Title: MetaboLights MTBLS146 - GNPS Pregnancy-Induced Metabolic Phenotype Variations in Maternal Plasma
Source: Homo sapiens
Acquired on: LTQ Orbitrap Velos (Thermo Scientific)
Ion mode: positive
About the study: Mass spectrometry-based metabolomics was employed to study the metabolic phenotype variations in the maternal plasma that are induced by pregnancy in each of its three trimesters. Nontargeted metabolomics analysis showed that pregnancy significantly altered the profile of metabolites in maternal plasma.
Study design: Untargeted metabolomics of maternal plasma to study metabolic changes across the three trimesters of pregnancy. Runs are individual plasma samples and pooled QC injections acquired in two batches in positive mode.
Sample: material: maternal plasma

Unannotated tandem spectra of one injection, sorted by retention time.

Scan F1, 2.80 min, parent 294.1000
{248.1163 <95> 247.1471 <67> 161.0537 <638> 160.0811 <999> 133.0710 <83> 132.1002 <160>}

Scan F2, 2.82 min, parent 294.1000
{248.0980 <82> 247.1200 <73> 161.0553 <541> 160.0502 <999> 133.0926 <60> 132.0841 <166>}

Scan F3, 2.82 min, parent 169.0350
{152.0131 <325> 151.1185 <71> 142.0984 <28> 141.0219 <999> 127.0404 <112> 126.0642 <74> 125.1476 <25> 123.1192 <31>}

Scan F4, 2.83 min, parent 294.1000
{248.1227 <99> 247.0989 <64> 161.0265 <623> 160.0731 <999> 133.0786 <86> 132.0592 <177>}

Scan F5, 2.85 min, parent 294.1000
{248.1587 <106> 247.1515 <72> 161.0574 <720> 160.0607 <999> 133.0744 <69> 132.0874 <160>}

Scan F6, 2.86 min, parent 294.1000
{248.1375 <90> 247.0822 <64> 161.0260 <622> 160.0723 <999> 133.0894 <93> 132.0743 <173>}

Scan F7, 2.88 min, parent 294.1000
{248.1887 <87> 247.1365 <73> 161.0687 <594> 160.0621 <999> 133.1084 <81> 132.1057 <173>}

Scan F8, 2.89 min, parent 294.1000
{248.1135 <105> 247.1724 <66> 161.0617 <689> 160.0700 <999> 133.0936 <88> 132.1068 <190>}

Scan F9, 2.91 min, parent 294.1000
{248.0952 <70> 247.0992 <85> 161.0299 <442> 160.0648 <999> 133.0552 <59> 132.0844 <160>}

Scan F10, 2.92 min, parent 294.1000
{248.1432 <74> 247.1319 <79> 161.0533 <557> 160.0848 <999> 133.0963 <70> 132.0848 <170>}

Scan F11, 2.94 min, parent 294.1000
{248.1569 <94> 247.1626 <68> 161.0642 <620> 160.1172 <999> 133.0793 <80> 132.0898 <166>}

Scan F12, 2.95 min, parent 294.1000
{248.1270 <79> 247.0887 <73> 161.0317 <507> 160.0119 <999> 133.0741 <66> 132.0603 <184>}

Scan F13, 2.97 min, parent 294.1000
{248.1037 <89> 247.1273 <75> 161.0648 <463> 160.0754 <999> 133.1083 <64> 132.0865 <174>}

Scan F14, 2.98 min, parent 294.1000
{248.1179 <92> 247.1534 <67> 161.0645 <724> 160.1064 <999> 133.0881 <88> 132.0731 <168>}

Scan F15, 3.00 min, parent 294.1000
{248.1830 <113> 247.1372 <64> 161.0629 <692> 160.0741 <999> 133.1033 <89> 132.0989 <180>}

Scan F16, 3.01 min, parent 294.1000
{248.1035 <84> 247.1005 <78> 161.0509 <480> 160.0644 <999> 133.0783 <58> 132.0643 <174>}

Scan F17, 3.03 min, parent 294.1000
{248.1465 <86> 247.1275 <69> 161.0286 <554> 160.0475 <999> 133.0707 <70> 132.0870 <180>}

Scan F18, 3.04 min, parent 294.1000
{248.1589 <97> 247.1833 <66> 161.0919 <639> 160.1100 <999> 133.0820 <77> 132.1340 <179>}

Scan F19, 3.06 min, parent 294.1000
{248.2209 <88> 247.1558 <70> 161.0675 <527> 160.0825 <999> 133.0836 <70> 132.1001 <158>}

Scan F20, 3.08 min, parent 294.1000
{248.1313 <111> 247.1284 <68> 161.0432 <704> 160.0921 <999> 133.1097 <95> 132.1066 <186>}

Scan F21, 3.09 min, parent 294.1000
{248.1379 <65> 247.1349 <79> 161.0559 <468> 160.0907 <999> 133.1015 <54> 132.0908 <171>}

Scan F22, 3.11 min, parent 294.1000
{248.1353 <117> 247.1076 <62> 161.0541 <676> 160.0629 <999> 133.0818 <87> 132.0735 <177>}

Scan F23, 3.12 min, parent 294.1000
{248.1492 <87> 247.1261 <61> 161.0578 <596> 160.0829 <999> 133.0996 <76> 132.0807 <165>}

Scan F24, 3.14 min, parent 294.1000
{248.1487 <101> 247.1313 <67> 161.0651 <571> 160.0894 <999> 133.1026 <75> 132.0897 <174>}

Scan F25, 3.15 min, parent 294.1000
{248.1589 <71> 247.1359 <93> 161.0546 <479> 160.0525 <999> 133.1010 <54> 132.0888 <184>}

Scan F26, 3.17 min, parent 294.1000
{248.1351 <102> 247.1293 <72> 161.0406 <645> 160.0674 <999> 133.0735 <86> 132.1074 <184>}

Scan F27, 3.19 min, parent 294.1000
{248.1443 <97> 247.1461 <56> 161.0663 <656> 160.0585 <999> 133.1363 <80> 132.1121 <168>}

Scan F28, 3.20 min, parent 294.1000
{248.1483 <91> 247.1391 <79> 161.0762 <562> 160.0783 <999> 133.0850 <58> 132.0824 <174>}

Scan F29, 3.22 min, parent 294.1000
{248.1157 <108> 247.1271 <64> 161.0578 <713> 160.0733 <999> 133.0819 <99> 132.0749 <163>}

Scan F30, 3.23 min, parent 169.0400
{152.0571 <306> 151.1191 <51> 142.0538 <42> 141.0435 <999> 127.0556 <56> 126.0843 <105>}

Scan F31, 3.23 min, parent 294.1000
{248.1592 <105> 247.1777 <59> 161.0709 <664> 160.1040 <999> 133.1049 <82> 132.1039 <171>}

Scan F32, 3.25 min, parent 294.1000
{248.1201 <87> 247.1414 <72> 161.0587 <504> 160.1021 <999> 133.0726 <71> 132.1108 <161>}

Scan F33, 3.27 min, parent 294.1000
{248.1093 <99> 247.1104 <66> 161.0427 <688> 160.0622 <999> 133.0751 <80> 132.0938 <178>}

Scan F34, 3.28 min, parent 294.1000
{248.1163 <72> 247.0935 <77> 161.0355 <465> 160.0378 <999> 133.1459 <63> 132.0821 <176>}

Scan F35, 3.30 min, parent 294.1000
{248.1440 <115> 247.1300 <69> 161.0735 <720> 160.0913 <999> 133.0772 <91> 132.0908 <175>}

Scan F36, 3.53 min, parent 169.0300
{152.0320 <315> 142.0803 <51> 141.0737 <999> 127.1232 <77> 126.1374 <55> 125.1465 <24> 123.1147 <32>}

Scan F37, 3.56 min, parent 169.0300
{151.9857 <332> 151.0055 <117> 142.0546 <36> 140.9937 <999> 137.0002 <20> 127.0339 <109> 126.0042 <95> 125.0448 <29> 123.0952 <44> 109.1496 <36>}

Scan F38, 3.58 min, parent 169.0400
{152.0368 <335> 151.1290 <111> 142.0953 <40> 141.0744 <999> 127.0849 <115> 126.0692 <94> 125.1653 <25> 109.1307 <22>}

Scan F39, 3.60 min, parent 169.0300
{152.0023 <313> 151.1001 <109> 142.0772 <20> 141.0355 <999> 137.0525 <21> 127.0806 <121> 126.1647 <66> 123.0936 <60> 109.1369 <23>}

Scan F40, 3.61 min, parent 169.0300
{152.0398 <373> 151.0680 <128> 142.0212 <37> 141.0067 <999> 137.1465 <35> 127.0375 <152> 126.0764 <74> 125.1539 <22> 123.1250 <60>}

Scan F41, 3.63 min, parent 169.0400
{152.0095 <321> 151.0770 <131> 142.0697 <33> 141.0483 <999> 137.0133 <51> 127.0375 <163> 126.0560 <95> 125.0863 <34> 123.0994 <69>}

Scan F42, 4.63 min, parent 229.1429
{211.1751 <999> 193.1313 <106> 147.1089 <427> 142.1281 <148> 141.1423 <46> 129.1017 <358> 111.1413 <61>}

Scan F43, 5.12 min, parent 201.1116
{183.1169 <999> 173.1139 <26> 169.0292 <29> 165.0920 <24> 155.0526 <26> 147.0594 <73> 129.1018 <982> 111.0988 <298> 101.0988 <44>}

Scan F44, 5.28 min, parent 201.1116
{183.1202 <999> 173.1468 <29> 169.0851 <42> 157.0157 <22> 155.1620 <28> 153.1884 <20> 147.1158 <67> 129.1011 <992> 111.1173 <283>}

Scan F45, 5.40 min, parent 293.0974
{275.2191 <56> 249.0974 <55> 247.1323 <639> 134.1588 <33> 132.1534 <999>}

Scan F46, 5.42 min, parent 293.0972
{275.1013 <64> 249.0766 <55> 247.1063 <678> 134.0639 <28> 132.1134 <999> 102.1235 <26> 86.1112 <37>}

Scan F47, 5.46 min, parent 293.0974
{275.2529 <55> 249.0266 <61> 247.1607 <609> 134.1736 <33> 132.1534 <999> 114.1523 <27> 86.1107 <39>}

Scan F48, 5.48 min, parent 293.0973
{275.2178 <49> 249.0830 <61> 247.1284 <636> 132.1384 <999>}

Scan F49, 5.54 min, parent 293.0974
{275.2806 <57> 249.0890 <64> 247.1669 <654> 134.1107 <32> 132.1542 <999>}

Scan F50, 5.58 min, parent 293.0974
{275.2646 <55> 249.1353 <60> 247.1514 <660> 132.1649 <999>}

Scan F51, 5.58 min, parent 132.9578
{116.1534 <25> 114.9955 <181> 105.0899 <194> 101.0172 <86> 97.0633 <76> 91.0849 <57> 90.1022 <54> 88.9725 <999> 88.0426 <94> 87.1042 <337>}

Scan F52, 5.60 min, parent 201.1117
{183.1047 <999> 173.1609 <25> 168.9881 <34> 165.1312 <25> 155.0911 <25> 147.0686 <75> 129.0776 <969> 111.0737 <302>}

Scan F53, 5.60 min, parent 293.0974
{275.1877 <66> 249.0733 <63> 247.1452 <646> 149.1082 <21> 134.1169 <32> 132.1411 <999>}

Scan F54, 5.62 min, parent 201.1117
{183.0946 <992> 169.0841 <39> 165.1569 <24> 155.1302 <29> 147.0722 <63> 129.0620 <999> 111.1108 <298> 101.1125 <40>}

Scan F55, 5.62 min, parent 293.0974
{275.2179 <52> 249.0671 <52> 247.1473 <623> 134.1434 <35> 132.1396 <999>}

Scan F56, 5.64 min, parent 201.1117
{183.1418 <999> 169.0234 <35> 165.0924 <23> 155.1212 <23> 147.0908 <71> 129.0802 <969> 111.1215 <301>}

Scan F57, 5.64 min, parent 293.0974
{275.1858 <59> 249.0053 <63> 247.1486 <628> 149.1902 <22> 134.1162 <32> 132.1366 <999>}

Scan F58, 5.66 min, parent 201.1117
{183.0833 <979> 173.0342 <27> 168.9888 <49> 165.1513 <25> 155.0924 <22> 147.0939 <71> 129.0715 <999> 111.0743 <279> 101.0955 <39>}

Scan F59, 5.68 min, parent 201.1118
{183.0849 <946> 173.1150 <25> 169.0407 <46> 165.1827 <37> 155.0161 <27> 147.0492 <75> 129.0864 <999> 111.0767 <298> 101.1112 <47>}

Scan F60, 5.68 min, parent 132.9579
{115.0603 <188> 105.0793 <172> 101.0435 <78> 97.0675 <57> 91.0776 <56> 90.0699 <80> 89.0012 <999> 88.0548 <116> 87.0954 <274> 73.1011 <30>}

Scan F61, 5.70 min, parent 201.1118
{183.0916 <999> 169.0302 <39> 165.1075 <23> 157.0467 <22> 155.0938 <27> 147.0817 <63> 129.0677 <929> 111.0815 <278> 101.1261 <35>}

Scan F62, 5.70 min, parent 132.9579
{115.0536 <190> 105.1091 <186> 101.1260 <94> 91.0776 <51> 90.0272 <52> 88.9928 <999> 88.0600 <132> 87.1015 <292>}

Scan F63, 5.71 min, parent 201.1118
{183.1054 <999> 173.0723 <22> 169.0694 <34> 165.2026 <33> 147.0602 <65> 129.1187 <969> 111.1056 <296> 101.1154 <37>}

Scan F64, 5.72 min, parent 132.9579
{115.0365 <212> 105.1031 <161> 101.0319 <93> 97.0390 <83> 91.0828 <67> 90.0691 <56> 88.9725 <999> 88.0409 <116> 87.0654 <301> 86.1207 <222> 73.1057 <33>}

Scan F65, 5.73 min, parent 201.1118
{183.1378 <991> 169.0847 <44> 165.1556 <24> 155.0385 <23> 153.1825 <23> 147.1601 <77> 129.1108 <999> 111.1290 <283> 101.1268 <40>}

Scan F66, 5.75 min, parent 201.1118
{183.1413 <999> 169.0493 <42> 155.0883 <28> 153.1178 <22> 147.1270 <78> 129.1260 <979> 111.1281 <310>}

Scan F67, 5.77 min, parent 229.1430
{211.1516 <999> 193.1082 <119> 147.1021 <455> 142.1264 <60> 141.1024 <46> 129.1038 <377>}

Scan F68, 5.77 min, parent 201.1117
{183.1183 <999> 173.1570 <26> 169.0399 <44> 165.1324 <26> 155.0995 <22> 153.1947 <23> 147.1013 <73> 129.1102 <966> 111.1297 <305> 101.0969 <41>}

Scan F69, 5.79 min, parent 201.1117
{183.1036 <976> 169.0080 <46> 165.1150 <23> 155.0873 <20> 147.0729 <75> 129.0654 <999> 111.1100 <297> 101.1220 <44>}

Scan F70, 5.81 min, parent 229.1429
{211.1650 <999> 201.1455 <21> 193.1352 <114> 147.0958 <441> 142.1020 <56> 141.1323 <44> 129.1032 <356> 111.0534 <66> 83.1161 <43>}

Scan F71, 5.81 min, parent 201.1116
{183.1161 <999> 169.0614 <42> 155.0706 <30> 147.1229 <70> 129.0805 <997> 111.0974 <306> 101.1282 <32>}

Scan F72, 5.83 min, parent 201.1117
{183.0814 <972> 169.0367 <26> 155.0471 <28> 153.1551 <28> 147.0979 <65> 129.0667 <999> 111.0797 <286> 101.0934 <33>}

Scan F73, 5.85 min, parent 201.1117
{183.0820 <983> 169.0458 <44> 165.1619 <25> 157.0485 <21> 155.1067 <24> 153.0576 <22> 147.0540 <83> 129.0635 <999> 111.0806 <263> 101.1323 <34>}

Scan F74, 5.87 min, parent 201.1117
{183.1024 <979> 169.0671 <47> 155.0607 <29> 153.1476 <23> 147.0980 <66> 129.0770 <999> 111.0703 <289> 101.1227 <40>}
